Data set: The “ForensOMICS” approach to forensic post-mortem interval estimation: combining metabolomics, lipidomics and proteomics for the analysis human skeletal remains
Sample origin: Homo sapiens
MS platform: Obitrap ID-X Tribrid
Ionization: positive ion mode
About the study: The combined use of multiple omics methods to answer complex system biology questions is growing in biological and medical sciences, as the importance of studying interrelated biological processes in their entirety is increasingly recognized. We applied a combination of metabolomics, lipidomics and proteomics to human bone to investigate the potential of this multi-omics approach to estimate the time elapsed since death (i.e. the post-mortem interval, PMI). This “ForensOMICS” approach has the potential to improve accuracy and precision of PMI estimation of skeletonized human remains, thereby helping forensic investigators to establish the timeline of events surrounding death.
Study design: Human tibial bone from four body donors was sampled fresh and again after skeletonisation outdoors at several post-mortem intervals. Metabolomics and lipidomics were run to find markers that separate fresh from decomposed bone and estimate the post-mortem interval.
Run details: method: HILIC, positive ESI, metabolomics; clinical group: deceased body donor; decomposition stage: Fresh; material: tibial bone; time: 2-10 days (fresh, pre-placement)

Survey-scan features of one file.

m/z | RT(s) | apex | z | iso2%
149.023 | 140 | 8.2e4 | - | -
279.158 | 140 | 7.1e4 | - | -
226.118 | 140 | 6.8e4 | - | -
250.999 | 140 | 4.6e4 | - | -
149.071 | 140 | 5.6e4 | - | -
589.075 | 140 | 5.4e4 | - | -
667.132 | 141 | 3.0e5 | - | -
776.535 | 141 | 1.5e5 | - | -
933.640 | 141 | 1.4e5 | - | -
553.051 | 141 | 1.4e5 | - | -
506.391 | 141 | 1.1e5 | - | -
798.547 | 141 | 1.1e5 | - | -
346.276 | 141 | 1.1e5 | - | -
741.510 | 141 | 1.0e5 | - | -
660.454 | 141 | 9.9e4 | - | -
621.428 | 141 | 9.3e4 | - | -
636.100 | 141 | 8.7e4 | - | -
479.308 | 141 | 8.6e4 | - | -
199.107 | 141 | 8.6e4 | - | -
174.075 | 141 | 7.3e4 | - | -
895.603 | 141 | 7.2e4 | - | -
288.155 | 141 | 6.4e4 | - | -
519.376 | 141 | 6.2e4 | - | -
350.326 | 141 | 5.8e4 | - | -
433.304 | 142 | 2.3e5 | 1 | -
219.174 | 142 | 1.1e5 | - | -
366.225 | 142 | 6.9e4 | - | -
538.344 | 142 | 5.2e4 | - | -
228.232 | 142 | 4.4e4 | - | -
186.221 | 142 | 4.3e4 | - | -
690.995 | 143 | 5.0e4 | - | -
173.458 | 143 | 3.3e5 | - | -
608.384 | 143 | 1.2e5 | - | -
687.933 | 143 | 1.1e5 | - | -
285.130 | 143 | 1.0e5 | - | -
508.325 | 143 | 9.9e4 | - | -
493.984 | 143 | 9.4e4 | - | -
753.470 | 143 | 8.2e4 | - | -
244.205 | 143 | 7.9e4 | - | -
577.867 | 143 | 7.2e4 | - | -
820.562 | 143 | 7.2e4 | 2 | -
785.034 | 143 | 5.5e4 | - | -
125.071 | 143 | 5.2e4 | - | -
431.287 | 144 | 2.6e5 | - | -
273.144 | 144 | 1.8e5 | - | -
523.000 | 144 | 1.4e5 | - | -
709.444 | 144 | 1.3e5 | - | -
295.126 | 144 | 1.2e5 | - | -
537.675 | 144 | 1.2e5 | - | -
596.509 | 144 | 1.2e5 | - | -
555.352 | 144 | 1.1e5 | 2 | -
582.403 | 144 | 1.1e5 | 3 | -
725.834 | 144 | 1.0e5 | - | -
567.728 | 144 | 9.5e4 | 3 | -
740.508 | 144 | 9.3e4 | - | -
468.389 | 144 | 8.8e4 | - | -
793.063 | 144 | 8.5e4 | - | -
477.309 | 144 | 8.5e4 | - | -
603.082 | 144 | 8.2e4 | 3 | -
567.026 | 144 | 8.2e4 | - | -
775.483 | 144 | 6.9e4 | - | -
762.520 | 144 | 6.8e4 | 1 | -
229.191 | 144 | 6.7e4 | - | -
395.290 | 144 | 6.7e4 | - | -
227.138 | 144 | 5.9e4 | - | -
452.394 | 144 | 5.4e4 | - | -
921.689 | 144 | 5.2e4 | - | -
397.306 | 144 | 5.1e4 | - | -
565.360 | 144 | 4.9e4 | - | -
789.611 | 144 | 4.7e4 | - | -
664.456 | 144 | 4.5e4 | - | -
632.433 | 144 | 5.6e4 | - | -
597.078 | 144 | 4.8e4 | - | -
705.011 | 145 | 1.2e5 | - | -
467.300 | 145 | 8.2e4 | - | -
753.971 | 145 | 8.1e4 | - | -
326.232 | 145 | 7.5e4 | - | -
617.757 | 145 | 7.0e4 | - | -
255.133 | 145 | 6.2e4 | - | -
773.616 | 145 | 6.0e4 | - | -
446.347 | 145 | 5.3e4 | - | -
612.087 | 145 | 4.6e4 | - | -
385.306 | 145 | 1.0e5 | - | -
407.289 | 145 | 8.2e4 | - | -
701.815 | 145 | 5.9e4 | - | -
559.138 | 146 | 1.4e5 | - | -
430.298 | 146 | 8.7e4 | - | -
775.985 | 146 | 7.5e4 | - | -
323.162 | 146 | 5.7e4 | - | -
701.146 | 147 | 3.2e5 | - | -
558.887 | 147 | 7.9e4 | 2 | -
405.272 | 147 | 2.9e5 | 1 | -
570.144 | 147 | 1.1e5 | - | -
369.274 | 147 | 6.1e4 | - | -
753.847 | 148 | 2.7e5 | 3 | -
172.096 | 148 | 1.9e5 | - | -
428.282 | 148 | 1.4e5 | - | -
581.151 | 148 | 1.1e5 | - | -
569.894 | 148 | 1.0e5 | 2 | -
344.242 | 148 | 5.7e4 | - | -
229.154 | 148 | 7.8e4 | - | -
568.477 | 148 | 4.9e4 | - | -
713.008 | 148 | 4.7e4 | - | -
877.663 | 148 | 4.4e4 | - | -
134.060 | 149 | 2.3e5 | - | -
552.351 | 149 | 1.2e5 | - | -
563.137 | 149 | 1.2e5 | - | -
591.906 | 149 | 9.9e4 | - | -
300.201 | 149 | 9.9e4 | - | -
438.378 | 149 | 9.5e4 | - | -
731.959 | 149 | 8.4e4 | - | -
552.130 | 149 | 8.2e4 | - | -
567.360 | 149 | 7.2e4 | - | -
257.980 | 149 | 7.2e4 | - | -
562.886 | 149 | 7.1e4 | - | -
328.266 | 149 | 6.3e4 | - | -
251.185 | 149 | 5.4e4 | - | -
443.340 | 149 | 5.3e4 | - | -
228.195 | 149 | 5.1e4 | - | -
819.508 | 149 | 4.9e4 | - | -
280.096 | 149 | 4.6e4 | - | -
308.221 | 149 | 3.2e5 | 1 | -
729.828 | 149 | 2.9e5 | 3 | -
402.267 | 149 | 2.8e5 | 1 | -
340.196 | 149 | 1.6e5 | - | -
768.523 | 149 | 1.6e5 | 3 | -
580.900 | 149 | 1.2e5 | 2 | -
759.179 | 149 | 1.1e5 | 3 | -
493.649 | 149 | 9.3e4 | - | -
721.505 | 149 | 9.2e4 | 1 | -
709.945 | 149 | 9.1e4 | - | -
592.158 | 149 | 9.1e4 | 2 | -
581.701 | 149 | 7.8e4 | 3 | -
570.456 | 149 | 7.3e4 | - | -
573.892 | 149 | 7.1e4 | 2 | -
424.249 | 149 | 7.1e4 | - | -
445.288 | 149 | 6.7e4 | - | -
599.880 | 149 | 6.7e4 | - | -
774.189 | 149 | 6.7e4 | - | -
210.110 | 149 | 6.0e4 | - | -
688.433 | 149 | 5.9e4 | - | -
551.880 | 149 | 5.7e4 | - | -
401.261 | 149 | 5.6e4 | - | -
888.611 | 149 | 5.3e4 | - | -
833.638 | 149 | 5.2e4 | - | -
596.711 | 149 | 5.2e4 | - | -
423.274 | 149 | 5.0e4 | - | -
797.998 | 149 | 4.9e4 | - | -
848.513 | 149 | 4.8e4 | - | -
271.128 | 149 | 4.7e4 | - | -
690.995 | 149 | 4.7e4 | - | -
496.420 | 149 | 4.6e4 | - | -
357.274 | 150 | 2.0e5 | 1 | -
744.504 | 150 | 1.6e5 | 3 | -
170.117 | 150 | 1.2e5 | - | -
783.198 | 150 | 1.2e5 | 3 | -
574.143 | 150 | 8.0e4 | - | -
603.164 | 150 | 7.3e4 | - | -
231.120 | 150 | 5.6e4 | - | -
364.186 | 150 | 5.6e4 | - | -
538.344 | 150 | 4.4e4 | - | -
797.874 | 151 | 7.0e4 | 3 | -
603.415 | 151 | 6.9e4 | - | -
585.401 | 151 | 4.4e4 | - | -
209.138 | 152 | 1.8e5 | - | -
585.150 | 152 | 4.7e4 | - | -
355.259 | 152 | 1.2e5 | - | -
333.253 | 152 | 6.5e4 | - | -
328.196 | 152 | 5.6e4 | - | -
377.241 | 152 | 5.2e4 | - | -
596.156 | 152 | 4.9e4 | - | -
372.223 | 153 | 8.2e4 | - | -
416.249 | 153 | 6.4e4 | - | -
503.311 | 153 | 4.6e4 | - | -
281.147 | 153 | 4.3e4 | - | -
462.331 | 154 | 1.3e5 | - | -
238.164 | 154 | 6.4e4 | - | -
440.348 | 154 | 2.6e5 | 1 | -
329.243 | 154 | 6.8e4 | - | -
457.303 | 154 | 6.2e4 | - | -
460.314 | 155 | 2.1e5 | - | -
312.201 | 155 | 5.2e4 | - | -
451.313 | 156 | 1.5e5 | - | -
434.298 | 156 | 1.2e5 | - | -
421.306 | 156 | 1.1e5 | - | -
431.290 | 156 | 1.1e5 | - | -
298.201 | 156 | 8.6e4 | - | -
356.181 | 156 | 7.8e4 | - | -
215.175 | 156 | 7.1e4 | - | -
514.009 | 156 | 2.6e5 | - | -
284.160 | 156 | 2.2e5 | - | -
304.299 | 156 | 2.1e5 | - | -
395.290 | 156 | 1.6e5 | - | -
411.321 | 156 | 1.6e5 | - | -
253.164 | 156 | 1.4e5 | - | -
447.282 | 156 | 1.4e5 | - | -
260.058 | 156 | 1.3e5 | - | -
386.301 | 156 | 1.2e5 | - | -
441.270 | 156 | 1.1e5 | - | -
279.132 | 156 | 1.1e5 | - | -
